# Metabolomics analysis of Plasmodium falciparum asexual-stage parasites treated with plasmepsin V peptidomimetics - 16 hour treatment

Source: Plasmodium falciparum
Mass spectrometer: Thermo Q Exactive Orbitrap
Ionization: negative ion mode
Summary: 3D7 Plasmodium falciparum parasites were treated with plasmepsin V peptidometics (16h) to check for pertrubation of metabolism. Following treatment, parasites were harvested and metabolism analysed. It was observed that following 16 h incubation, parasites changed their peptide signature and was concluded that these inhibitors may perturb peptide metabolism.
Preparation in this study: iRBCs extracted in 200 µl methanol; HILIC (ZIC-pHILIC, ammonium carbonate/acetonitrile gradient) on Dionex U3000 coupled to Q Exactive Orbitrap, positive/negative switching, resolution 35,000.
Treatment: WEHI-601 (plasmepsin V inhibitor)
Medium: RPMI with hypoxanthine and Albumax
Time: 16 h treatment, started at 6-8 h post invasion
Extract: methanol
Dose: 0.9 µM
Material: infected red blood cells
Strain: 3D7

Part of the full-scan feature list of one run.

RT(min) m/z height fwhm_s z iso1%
5.61 1098.656 1.4e5 29 - -
5.61 1003.670 7.3e4 11 - -
5.62 855.728 1.1e5 11 - -
5.62 848.668 9.2e4 31 - -
5.62 979.344 8.8e4 8 - -
5.62 290.029 7.8e4 25 - -
5.62 702.792 7.6e4 8 - -
5.64 144.966 1.0e5 12 - -
5.64 944.026 8.7e4 11 - -
5.64 420.877 8.4e4 13 - -
5.65 780.762 1.1e5 27 - -
5.67 91.638 7.5e4 11 - -
5.69 348.889 2.2e5 55 - -
5.69 122.956 1.1e5 8 - -
5.69 700.530 8.9e4 12 - -
5.69 984.177 6.9e4 11 - -
5.70 325.904 7.8e4 11 - -
5.70 789.784 7.1e4 10 - -
5.72 515.851 1.4e5 21 - -
5.72 557.843 8.6e4 16 - -
5.73 568.834 2.2e5 156 - -
5.73 613.299 1.2e5 11 - -
5.73 188.916 1.2e5 29 - -
5.73 826.733 1.0e5 5 - -
5.73 548.826 7.8e4 12 - -
5.75 779.582 8.0e4 6 - -
5.75 887.691 7.5e4 22 - -
5.75 746.756 7.3e4 5 - -
5.77 705.799 1.2e5 20 - -
5.77 861.674 6.4e4 35 - -
5.78 834.528 1.4e5 10 - -
5.80 228.970 1.7e5 6 - -
5.80 100.997 1.0e5 11 - -
5.80 100.979 9.4e4 11 - -
5.80 100.972 7.8e4 7 - -
5.80 227.202 6.7e4 17 - -
5.81 188.968 1.9e5 4 - -
5.81 122.982 1.2e5 9 - -
5.81 822.756 6.7e4 10 - -
5.83 838.061 1.1e5 7 - -
5.83 1056.654 5.6e4 10 - -
5.85 242.948 2.7e5 37 - -
5.85 652.792 8.8e4 26 - -
5.86 176.976 3.2e5 84 - -
5.86 673.483 1.1e5 5 - -
5.86 958.661 7.9e4 18 - -
5.86 889.704 7.7e4 6 - -
5.88 188.910 1.9e5 3 - -
5.88 683.441 1.8e5 10 - -
5.88 601.807 1.6e5 6 - -
5.88 228.894 1.4e5 3 - -
5.88 122.952 1.3e5 5 - -
5.88 188.963 1.2e5 8 - -
5.88 100.975 1.1e5 5 - -
5.88 719.265 1.1e5 10 - -
5.88 122.985 9.7e4 4 - -
5.88 800.771 7.4e4 5 - -
5.89 686.282 1.0e5 33 - -
5.89 100.994 7.4e4 7 - -
5.89 547.828 7.2e4 12 - -
5.91 860.050 1.4e5 15 - -
5.91 282.940 9.2e4 10 - -
5.91 294.179 9.1e4 7 - -
5.93 812.543 1.0e5 12 - -
5.93 648.119 7.5e4 12 - -
5.93 325.904 7.5e4 5 - -
5.93 1142.617 7.2e4 13 - -
5.93 599.833 6.5e4 7 - -
5.94 832.513 7.3e4 13 - -
5.94 739.763 7.1e4 21 - -
5.96 100.993 6.7e4 14 - -
5.97 719.765 1.1e5 7 - -
5.97 198.984 1.1e5 17 - -
5.97 728.561 9.9e4 7 - -
5.99 760.756 1.2e5 14 - -
6.01 957.656 1.0e5 16 - -
6.01 1001.334 8.2e4 14 - -
6.01 853.756 6.6e4 11 - -
6.01 162.967 6.0e4 5 - -
6.02 228.908 1.7e5 59 - -
6.02 495.841 1.1e5 5 - -
6.02 100.978 1.0e5 10 - -
6.02 898.210 8.1e4 6 - -
6.02 792.246 6.2e4 13 - -
6.04 694.809 1.2e5 4 - -
6.04 648.119 8.1e4 6 - -
6.04 811.764 7.2e4 33 - -
6.05 643.798 1.2e5 16 - -
6.05 833.744 8.8e4 11 - -
6.05 979.347 6.7e4 8 - -
6.07 473.860 1.3e5 10 - -
6.07 743.544 6.6e4 12 - -
6.09 754.085 2.0e5 36 - -
6.09 122.958 1.1e5 27 - -
6.09 91.639 9.0e4 37 - -
6.09 878.213 7.6e4 5 - -
6.09 754.419 7.2e4 8 - -
6.09 736.799 7.1e4 7 - -
6.09 689.455 6.0e4 13 - -
6.10 136.983 9.6e4 17 - -
